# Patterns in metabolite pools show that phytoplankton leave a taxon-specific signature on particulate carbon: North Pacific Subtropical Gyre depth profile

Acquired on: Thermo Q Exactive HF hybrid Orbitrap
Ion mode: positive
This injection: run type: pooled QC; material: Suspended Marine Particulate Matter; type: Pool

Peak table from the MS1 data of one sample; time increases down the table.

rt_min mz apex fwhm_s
5.92 113.017 4.8e5 5
5.92 137.988 4.3e5 6
5.92 228.008 3.6e5 4
5.92 195.020 3.4e5 5
5.92 266.884 3.4e5 4
5.92 167.999 3.1e5 7
5.92 531.845 3.0e5 4
5.92 294.000 2.8e5 6
5.92 131.035 2.7e5 3
5.92 285.400 2.7e5 4
5.92 168.484 2.3e5 4
5.92 166.991 2.2e5 5
5.92 611.740 2.1e5 4
5.92 317.900 2.0e5 4
5.92 165.983 2.0e5 6
5.92 304.892 1.9e5 5
5.92 133.033 1.8e5 4
5.92 197.017 1.7e5 4
5.92 211.004 1.7e5 4
5.92 467.802 1.6e5 4
5.92 345.895 1.5e5 4
5.92 343.864 1.5e5 2
5.92 324.397 1.4e5 2
5.92 112.967 1.4e5 4
5.92 129.536 1.4e5 5
5.92 143.981 1.3e5 4
5.92 346.353 1.3e5 3
5.92 115.558 1.3e5 5
5.92 270.887 1.3e5 4
5.92 323.362 1.2e5 4
5.92 466.817 1.1e5 4
5.92 157.029 1.1e5 8
5.92 485.813 1.1e5 3
5.92 541.795 1.1e5 4
5.92 312.677 1.1e5 5
5.92 282.911 1.1e5 4
5.92 300.921 1.0e5 5
5.92 321.402 1.0e5 4
5.92 193.063 9.8e4 5
5.92 527.850 9.8e4 4
5.92 222.647 9.5e4 4
5.92 209.013 9.4e4 4
5.92 344.911 9.3e4 4
5.92 361.350 9.2e4 1
5.92 185.008 8.3e4 3
5.92 111.541 8.3e4 7
5.92 137.000 8.1e4 5
5.92 152.047 7.8e4 4
5.92 354.932 7.6e4 4
5.92 171.035 7.5e4 244
5.92 215.089 7.4e4 3
5.92 130.967 7.2e4 6
5.92 254.986 7.2e4 5
5.92 537.825 6.8e4 4
5.92 179.014 6.8e4 4
5.92 512.823 6.5e4 3
5.92 300.889 6.3e4 3
5.92 314.918 5.8e4 3
5.92 229.434 5.8e4 3
5.92 449.791 5.7e4 4
5.92 277.974 5.6e4 4
5.92 244.947 5.5e4 4
5.92 503.850 5.5e4 5
5.92 230.005 5.5e4 4
5.92 267.384 5.1e4 3
5.92 168.999 4.8e4 3
5.92 591.265 4.5e4 5
5.93 181.988 6.7e5 5
5.93 223.989 5.7e5 7
5.93 194.022 4.7e5 5
5.93 165.068 4.3e5 5
5.93 312.943 2.8e5 5
5.93 340.916 2.6e5 4
5.93 207.018 2.3e5 4
5.93 131.974 2.3e5 5
5.93 249.939 2.1e5 4
5.93 167.982 1.9e5 4
5.93 222.017 1.8e5 5
5.93 178.991 1.7e5 6
5.93 211.988 1.7e5 5
5.93 205.017 1.5e5 6
5.93 99.014 1.5e5 5
5.93 276.897 1.4e5 5
5.93 507.844 1.4e5 4
5.93 299.913 1.2e5 4
5.93 287.889 1.2e5 3
5.93 117.960 1.2e5 4
5.93 449.815 1.1e5 4
5.93 294.863 1.1e5 5
5.93 327.919 1.0e5 4
5.93 271.895 9.8e4 4
5.93 223.015 9.3e4 4
5.93 185.024 9.1e4 5
5.93 182.018 9.1e4 4
5.93 111.985 9.0e4 6
5.93 195.550 8.9e4 6
5.93 329.866 8.9e4 3
5.93 193.989 8.5e4 5
5.93 176.972 8.3e4 6
5.93 320.403 8.1e4 4
5.93 299.889 7.7e4 4
5.93 159.969 7.6e4 4
5.93 262.050 7.2e4 6
5.93 322.901 7.0e4 4
5.93 142.991 6.6e4 4
5.93 97.969 6.6e4 5
5.93 170.978 6.1e4 5
5.93 173.957 6.0e4 7
5.93 150.103 5.9e4 9
5.93 714.347 5.4e4 2
5.93 529.849 5.1e4 4
5.93 179.054 4.9e4 5
5.93 313.677 4.7e4 3
5.93 225.012 4.6e4 3
5.93 192.062 7.3e5 5
5.93 114.559 6.1e5 6
5.93 141.959 5.6e5 5
5.93 174.954 5.1e5 5
5.93 141.051 5.0e5 5
5.93 94.547 5.0e5 5
5.93 180.073 4.3e5 5
5.93 318.887 3.5e5 4
5.93 183.986 3.4e5 5
5.93 296.966 3.1e5 4
5.93 180.022 3.0e5 5
5.93 152.036 2.6e5 5
5.93 155.988 2.6e5 5
5.93 128.951 2.5e5 6
5.93 111.969 1.7e5 5
5.93 90.009 1.7e5 3
5.93 442.259 1.5e5 3
5.93 275.974 1.4e5 5
5.93 117.028 1.3e5 6
5.93 326.920 1.3e5 3
5.93 217.105 1.3e5 7
5.93 206.477 1.2e5 3
5.93 174.999 1.2e5 6
5.93 97.515 1.2e5 5
5.93 157.006 1.1e5 5
5.93 217.562 1.1e5 4
5.93 174.988 1.0e5 4
5.93 175.535 9.7e4 5
5.93 115.059 9.4e4 4
5.93 170.961 9.1e4 5
5.93 234.947 8.9e4 5
5.93 197.014 8.7e4 5
5.93 183.983 8.7e4 6
5.93 173.960 8.2e4 5
5.93 172.997 8.1e4 4
5.93 332.911 7.7e4 2
5.93 118.087 7.6e4 6
5.93 197.046 7.4e4 7
5.93 114.965 7.2e4 5
5.93 341.924 6.9e4 4
5.93 159.987 6.7e4 4
5.93 169.046 6.7e4 3
5.93 224.989 6.2e4 6
5.93 316.892 5.5e4 4
5.93 320.888 5.1e4 3
5.93 375.899 5.1e4 2
5.93 145.985 5.1e4 3
5.93 131.930 5.0e4 5
5.93 131.035 5.0e4 12
5.93 184.038 4.9e4 6
5.93 166.999 4.6e4 3
5.94 170.985 8.1e4 5
5.94 489.234 5.2e4 7
5.95 141.047 2.0e5 4
5.95 95.546 8.6e4 5
5.95 209.081 3.6e5 4
5.95 232.097 1.3e5 3
5.95 345.054 6.7e4 3
5.95 197.066 5.9e4 4
5.95 184.538 5.8e4 4
5.95 222.648 5.7e4 2
5.96 453.344 2.5e5 3
5.96 185.558 8.2e4 4
5.96 533.070 6.3e4 3
5.96 498.402 4.6e4 3
5.96 124.042 3.3e5 4
5.96 90.009 1.7e5 2
5.96 292.164 1.0e5 6
5.96 119.523 7.3e4 4
5.96 227.176 6.7e4 3
5.96 180.575 5.1e4 3
5.96 111.537 4.7e4 10
5.96 193.544 4.6e4 2
5.96 109.102 4.6e4 93
5.97 475.326 1.0e5 3
5.97 350.197 5.7e4 2
5.97 519.242 3.8e5 3
5.97 515.290 2.2e5 3
5.97 552.302 6.5e4 7
5.99 497.260 2.0e5 3
5.99 542.318 1.3e5 3
6.00 508.829 4.8e5 1
6.00 186.981 4.3e5 1
6.00 275.889 4.0e5 2
6.00 328.916 2.9e5 1
6.00 494.812 2.8e5 1
